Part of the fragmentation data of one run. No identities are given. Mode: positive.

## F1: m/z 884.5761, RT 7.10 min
high (50-100%): m/z 820.618
mid (15-50%): m/z 884.569
low (0-15%): m/z 184.073 / 824.549 / 600.300 / 506.361 / 832.576 / 808.577 / 603.543 / 812.612

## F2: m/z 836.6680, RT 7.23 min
high (50-100%): m/z 184.073
mid (15-50%): m/z 833.938
low (0-15%): m/z 125.000 / 184.961 / 524.371 / 822.634 / 185.068 / 86.097 / 184.851 / 552.344 / 185.167 / 653.549

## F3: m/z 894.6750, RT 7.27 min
high (50-100%): m/z 862.633 / 836.617
mid (15-50%): m/z 184.073
low (0-15%): m/z 894.671 / 858.592

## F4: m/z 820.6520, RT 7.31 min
high (50-100%): m/z 762.602 / 184.073
mid (15-50%): m/z 800.617
low (0-15%): m/z 679.568 / 817.997

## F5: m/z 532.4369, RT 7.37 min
high (50-100%): m/z 149.023 / 515.411 / 143.016
mid (15-50%): m/z 329.214 / 532.441
low (0-15%): m/z 391.282 / 167.032 / 279.158 / 55.021 / 161.026 / 209.082 / 115.022 / 121.028 / 89.007 / 347.220 / 329.242 / 191.069 / 275.203 / 208.072

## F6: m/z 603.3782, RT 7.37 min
high (50-100%): m/z 515.413
mid (15-50%): m/z 329.213 / 532.437 / 143.015
low (0-15%): m/z 391.282 / 149.022 / 347.233 / 413.289 / 161.026 / 279.155 / 149.036 / 329.243 / 165.103 / 532.462

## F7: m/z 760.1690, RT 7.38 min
high (50-100%): m/z 184.074 / 752.561
mid (15-50%): m/z 361.275 / 392.293
low (0-15%): m/z 611.542 / 294.318 / 185.076 / 758.148 / 307.302 / 484.288 / 734.549

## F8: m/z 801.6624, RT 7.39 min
high (50-100%): m/z 796.623 / 184.074
low (0-15%): m/z 185.076 / 655.566 / 799.066 / 219.174

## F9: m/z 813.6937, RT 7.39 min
high (50-100%): m/z 184.073
mid (15-50%): m/z 801.621 / 185.076
low (0-15%): m/z 186.078 / 796.625 / 795.664 / 811.054 / 124.999

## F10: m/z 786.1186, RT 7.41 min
high (50-100%): m/z 184.073
mid (15-50%): m/z 613.557
low (0-15%): m/z 754.576 / 185.076 / 784.089 / 124.999

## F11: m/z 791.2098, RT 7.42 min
high (50-100%): m/z 184.073
mid (15-50%): m/z 786.602 / 185.076
low (0-15%): m/z 186.077 / 789.090 / 785.654 / 124.999

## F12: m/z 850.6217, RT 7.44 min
high (50-100%): m/z 850.633
mid (15-50%): m/z 184.073 / 812.668 / 812.620
low (0-15%): m/z 185.077 / 763.604 / 794.659 / 792.627 / 124.999 / 753.537 / 629.545

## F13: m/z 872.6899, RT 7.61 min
high (50-100%): m/z 838.633
mid (15-50%): m/z 814.634 / 184.073 / 872.680
low (0-15%): m/z 779.548

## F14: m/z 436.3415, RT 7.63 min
high (50-100%): m/z 149.023 / 436.338 / 391.285
mid (15-50%): m/z 279.158
low (0-15%): m/z 261.143 / 167.034 / 71.089

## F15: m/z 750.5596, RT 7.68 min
high (50-100%): m/z 750.561
mid (15-50%): m/z 721.508
low (0-15%): m/z 88.112 / 580.538 / 663.458 / 748.156 / 607.394 / 184.072

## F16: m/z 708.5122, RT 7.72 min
high (50-100%): m/z 708.512 / 663.452 / 579.535
mid (15-50%): m/z 607.390 / 686.439 / 551.328 / 495.268
low (0-15%): m/z 685.433 / 686.573 / 694.522 / 641.512 / 669.549 / 694.549 / 567.564 / 407.250 / 665.516 / 651.534 / 439.201 / 706.248 / 389.302 / 667.236 / 383.141 / 667.460 / 608.395 / 577.721 / 665.478 / 253.251 / 553.332

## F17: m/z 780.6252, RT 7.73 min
high (50-100%): m/z 764.599 / 389.306 / 639.571
mid (15-50%): m/z 392.292 / 184.073 / 708.512 / 663.455
low (0-15%): m/z 579.536 / 721.480 / 512.312 / 495.265 / 607.388 / 551.328 / 597.490 / 307.303 / 575.498 / 685.439 / 762.580 / 686.446 / 623.573 / 294.318 / 146.981 / 185.075 / 763.612

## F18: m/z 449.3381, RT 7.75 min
high (50-100%): m/z 149.023
mid (15-50%): m/z 391.282
low (0-15%): m/z 167.033 / 279.160 / 59.062 / 449.336 / 209.082 / 121.027

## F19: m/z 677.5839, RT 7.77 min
high (50-100%): m/z 664.463
mid (15-50%): m/z 664.588 / 601.518 / 496.271 / 617.175 / 608.396 / 677.589 / 552.316 / 495.263 / 619.524 / 552.339
low (0-15%): m/z 59.063 / 601.483 / 579.549 / 440.212 / 664.626 / 384.142 / 647.536 / 616.173 / 478.386 / 551.339 / 664.385 / 607.387 / 439.197 / 601.550 / 664.543 / 551.310

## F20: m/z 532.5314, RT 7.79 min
high (50-100%): m/z 515.411 / 151.095 / 532.527
mid (15-50%): m/z 143.015 / 329.214
low (0-15%): m/z 89.060 / 426.316 / 216.976 / 333.300 / 515.431 / 258.039 / 224.115 / 55.019 / 264.270 / 422.326 / 347.223 / 133.089 / 57.069 / 259.022 / 115.024

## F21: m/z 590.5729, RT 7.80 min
high (50-100%): m/z 590.572 / 532.524 / 515.414 / 329.212
mid (15-50%): m/z 195.124 / 151.096 / 133.086
low (0-15%): m/z 532.382 / 143.013 / 319.287 / 532.438 / 264.270 / 532.486 / 447.263 / 409.282

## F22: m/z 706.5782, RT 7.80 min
high (50-100%): m/z 565.556 / 706.577
mid (15-50%): m/z 590.566 / 515.423 / 195.123
low (0-15%): m/z 590.525 / 532.535 / 532.447 / 329.208 / 151.093 / 333.287 / 59.077 / 57.037 / 195.143 / 590.449 / 57.073 / 239.235 / 184.072

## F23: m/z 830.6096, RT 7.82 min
high (50-100%): m/z 824.648
mid (15-50%): m/z 830.606 / 184.072
low (0-15%): m/z 809.647 / 385.273 / 446.339 / 813.684 / 750.573 / 689.590 / 804.588 / 809.588 / 683.596 / 776.591 / 626.582 / 641.551 / 668.593 / 652.591 / 814.684 / 772.614 / 825.665

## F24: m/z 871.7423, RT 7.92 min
high (50-100%): m/z 813.686 / 826.661
mid (15-50%): m/z 184.073 / 871.739 / 812.568
low (0-15%): m/z 826.574 / 688.566 / 766.651 / 811.664 / 808.681 / 795.675 / 824.020 / 784.662 / 808.655 / 666.592 / 185.078 / 604.607

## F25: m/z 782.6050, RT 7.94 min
high (50-100%): m/z 782.604 / 641.589
low (0-15%): m/z 780.589 / 184.073 / 361.274 / 420.322 / 639.568 / 756.590 / 337.273 / 330.279

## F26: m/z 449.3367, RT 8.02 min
high (50-100%): m/z 413.264 / 429.377 / 59.063
mid (15-50%): m/z 165.090 / 449.338 / 383.327
low (0-15%): m/z 219.135 / 429.229 / 413.334 / 429.262 / 191.105 / 301.141 / 413.298 / 137.105 / 163.109 / 163.120 / 205.121

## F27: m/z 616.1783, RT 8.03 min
high (50-100%): m/z 577.518
mid (15-50%): m/z 339.289 / 313.274 / 612.555
low (0-15%): m/z 616.178 / 595.532 / 265.259 / 257.246

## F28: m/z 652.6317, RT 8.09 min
high (50-100%): m/z 603.535 / 339.290
mid (15-50%): m/z 638.571
low (0-15%): m/z 652.624 / 621.543 / 265.252 / 247.241 / 634.608 / 59.063 / 338.228

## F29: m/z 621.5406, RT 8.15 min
high (50-100%): m/z 603.594 / 391.283
mid (15-50%): m/z 436.342 / 478.391 / 262.250 / 621.545 / 478.411 / 263.257 / 585.584
low (0-15%): m/z 264.270 / 603.537 / 603.567 / 280.259 / 391.313 / 217.118 / 339.284 / 231.111 / 209.084 / 149.024 / 59.063 / 265.259 / 230.245

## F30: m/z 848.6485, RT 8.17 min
high (50-100%): m/z 823.669
mid (15-50%): m/z 848.656 / 764.593 / 640.601
low (0-15%): m/z 810.603 / 184.073 / 790.629 / 789.574 / 801.678

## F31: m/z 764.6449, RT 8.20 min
high (50-100%): m/z 491.373 / 579.533 / 575.504 / 467.375 / 184.073
mid (15-50%): m/z 282.280 / 589.524 / 576.533 / 385.274 / 704.585 / 704.664 / 475.417 / 548.505
low (0-15%): m/z 589.464 / 369.354 / 419.349 / 185.076 / 603.524 / 747.613 / 704.444 / 465.354 / 493.389 / 102.130 / 465.320 / 617.184 / 186.079 / 762.218 / 327.295

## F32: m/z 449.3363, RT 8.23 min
high (50-100%): m/z 59.062 / 449.338
mid (15-50%): m/z 445.370
low (0-15%): m/z 139.074 / 149.016 / 193.085 / 445.346 / 165.056

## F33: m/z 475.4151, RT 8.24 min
high (50-100%): m/z 149.058 / 419.351 / 449.337 / 475.421
mid (15-50%): m/z 167.070 / 163.112 / 107.048 / 449.365
low (0-15%): m/z 205.122 / 445.373 / 363.168 / 449.294 / 307.106 / 57.077 / 251.050 / 449.252 / 85.102 / 378.333

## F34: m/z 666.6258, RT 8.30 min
high (50-100%): m/z 662.608 / 648.630
mid (15-50%): m/z 630.590
low (0-15%): m/z 311.295 / 282.279 / 264.267 / 631.565 / 590.593 / 300.291 / 630.624 / 369.338 / 59.063 / 318.302 / 337.272 / 649.544 / 621.322 / 662.523 / 265.251 / 608.610 / 664.520 / 662.420 / 408.379 / 60.047

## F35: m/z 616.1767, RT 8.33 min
high (50-100%): m/z 616.179
mid (15-50%): m/z 557.164
low (0-15%): m/z 250.252 / 498.152 / 599.442 / 614.225 / 268.261 / 543.144 / 264.267 / 598.583

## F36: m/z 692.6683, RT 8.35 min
high (50-100%): m/z 692.665 / 616.178
mid (15-50%): m/z 557.166
low (0-15%): m/z 616.604 / 676.233 / 59.062 / 674.658 / 675.593 / 633.178 / 616.468 / 369.359 / 674.638 / 264.267 / 401.343 / 647.524 / 657.584 / 413.270 / 371.357 / 616.579 / 577.511 / 498.145 / 628.597 / 414.271 / 675.664 / 340.295 / 632.167 / 615.467 / 573.159

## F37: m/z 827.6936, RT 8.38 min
high (50-100%): m/z 815.700 / 184.073
mid (15-50%): m/z 827.685
low (0-15%): m/z 797.682 / 124.999 / 816.699 / 815.637 / 813.110 / 185.076

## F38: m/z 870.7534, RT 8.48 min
high (50-100%): m/z 794.685 / 812.616
mid (15-50%): m/z 632.633 / 812.690 / 264.269 / 671.629
low (0-15%): m/z 614.623 / 184.072 / 650.652 / 616.640 / 282.278 / 602.623 / 629.540 / 811.555 / 783.585 / 59.062 / 252.269 / 185.075 / 837.676 / 811.597 / 852.725 / 752.622 / 813.678 / 753.535

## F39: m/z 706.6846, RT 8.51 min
high (50-100%): m/z 706.683
mid (15-50%): m/z 680.665 / 59.062
low (0-15%): m/z 670.610 / 663.458 / 630.623 / 607.391 / 495.270 / 551.329 / 680.478 / 662.643 / 264.269 / 604.604 / 439.207 / 704.410 / 369.352 / 648.625 / 607.416 / 678.471

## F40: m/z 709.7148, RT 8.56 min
high (50-100%): m/z 630.618 / 654.638
mid (15-50%): m/z 264.268 / 709.719 / 612.607 / 636.636
low (0-15%): m/z 645.593 / 88.112 / 648.626 / 282.279 / 648.647 / 300.291 / 654.546 / 648.573 / 637.301 / 605.565 / 604.616 / 645.528 / 252.272 / 318.303 / 618.627 / 654.586 / 608.397 / 604.588 / 581.238 / 313.271 / 552.329 / 283.263

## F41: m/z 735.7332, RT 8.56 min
high (50-100%): m/z 735.743 / 630.620 / 654.636
mid (15-50%): m/z 88.113 / 264.270 / 636.625 / 709.711 / 648.638
low (0-15%): m/z 709.614 / 630.662 / 184.073 / 282.276 / 664.452 / 645.596 / 617.198 / 622.602 / 612.613 / 600.616 / 534.518 / 478.325 / 339.289 / 718.550 / 709.495 / 654.546 / 185.075 / 612.638 / 247.242 / 645.539

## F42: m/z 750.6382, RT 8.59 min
high (50-100%): m/z 727.563
mid (15-50%): m/z 750.640
low (0-15%): m/z 359.219 / 369.350 / 722.606 / 631.565 / 88.112 / 727.677 / 727.486

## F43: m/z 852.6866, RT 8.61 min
high (50-100%): m/z 848.696 / 852.692
mid (15-50%): m/z 829.715
low (0-15%): m/z 184.072 / 793.630 / 669.633 / 711.620 / 792.623 / 848.554

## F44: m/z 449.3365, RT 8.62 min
high (50-100%): m/z 413.267
mid (15-50%): m/z 59.062 / 449.342
low (0-15%): m/z 301.144 / 369.353 / 411.952 / 189.014

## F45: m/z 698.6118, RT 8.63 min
high (50-100%): m/z 369.352 / 698.603
mid (15-50%): m/z 413.267 / 449.337
low (0-15%): m/z 663.569 / 295.229 / 147.116 / 656.162 / 233.224 / 161.132 / 243.211 / 277.212 / 330.206 / 229.194 / 413.318 / 135.117 / 205.195 / 133.099 / 594.175 / 287.273 / 367.334 / 149.130 / 175.150 / 203.177 / 657.157 / 656.181 / 282.276 / 613.597

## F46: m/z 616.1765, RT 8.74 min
high (50-100%): m/z 616.180
mid (15-50%): m/z 557.161

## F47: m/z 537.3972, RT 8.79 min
high (50-100%): m/z 429.374
mid (15-50%): m/z 537.394 / 165.091
low (0-15%): m/z 279.093 / 163.109 / 177.092 / 149.093 / 219.142 / 205.121 / 345.268 / 135.080 / 429.320 / 219.054 / 247.170 / 429.242 / 191.103 / 279.185 / 275.200 / 173.093 / 201.123 / 215.146 / 189.132 / 279.110 / 195.012 / 177.127 / 191.115

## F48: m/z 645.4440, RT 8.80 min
high (50-100%): m/z 645.445 / 618.620
mid (15-50%): m/z 264.269
low (0-15%): m/z 636.629 / 600.608 / 250.253 / 282.280 / 252.270 / 345.163 / 439.278 / 588.616 / 643.455 / 589.378 / 618.543 / 268.263 / 250.274 / 289.100 / 601.525 / 147.118 / 537.391 / 636.548 / 636.562 / 354.359

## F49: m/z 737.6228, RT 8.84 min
high (50-100%): m/z 737.619
mid (15-50%): m/z 724.624 / 703.562
low (0-15%): m/z 59.062 / 724.540 / 707.510 / 369.352 / 370.356 / 720.589 / 371.362 / 355.189 / 579.526 / 88.112 / 724.387 / 725.565 / 703.619 / 620.633 / 724.495 / 384.366 / 702.582 / 581.362 / 720.527 / 664.459 / 735.254 / 579.544 / 724.738 / 356.194 / 725.525

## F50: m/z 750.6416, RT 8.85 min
high (50-100%): m/z 737.619 / 750.640
mid (15-50%): m/z 705.501
low (0-15%): m/z 724.623 / 703.563 / 88.113 / 369.352 / 720.583 / 737.552 / 579.535 / 737.740 / 709.358 / 724.535 / 397.382 / 707.510 / 724.562 / 282.280 / 370.352 / 748.174 / 733.523 / 737.510 / 632.625 / 579.367 / 720.519 / 703.541 / 737.444 / 453.223 / 735.247

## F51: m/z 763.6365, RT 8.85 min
high (50-100%): m/z 750.556 / 750.638
mid (15-50%): m/z 184.073 / 737.622 / 59.062 / 705.501 / 616.178
low (0-15%): m/z 369.350 / 397.385 / 709.367 / 185.074 / 707.510 / 579.355 / 622.624 / 282.275 / 703.628 / 724.666 / 703.448 / 761.164 / 737.739 / 750.699 / 617.170 / 282.284 / 724.578 / 737.548 / 709.346 / 705.534 / 124.998

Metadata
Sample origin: Mus musculus
Preparation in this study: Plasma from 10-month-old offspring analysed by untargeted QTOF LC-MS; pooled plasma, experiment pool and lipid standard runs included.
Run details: time: 10 months; material: plasma; treatment: maternal control diet plus BPA
Dataset: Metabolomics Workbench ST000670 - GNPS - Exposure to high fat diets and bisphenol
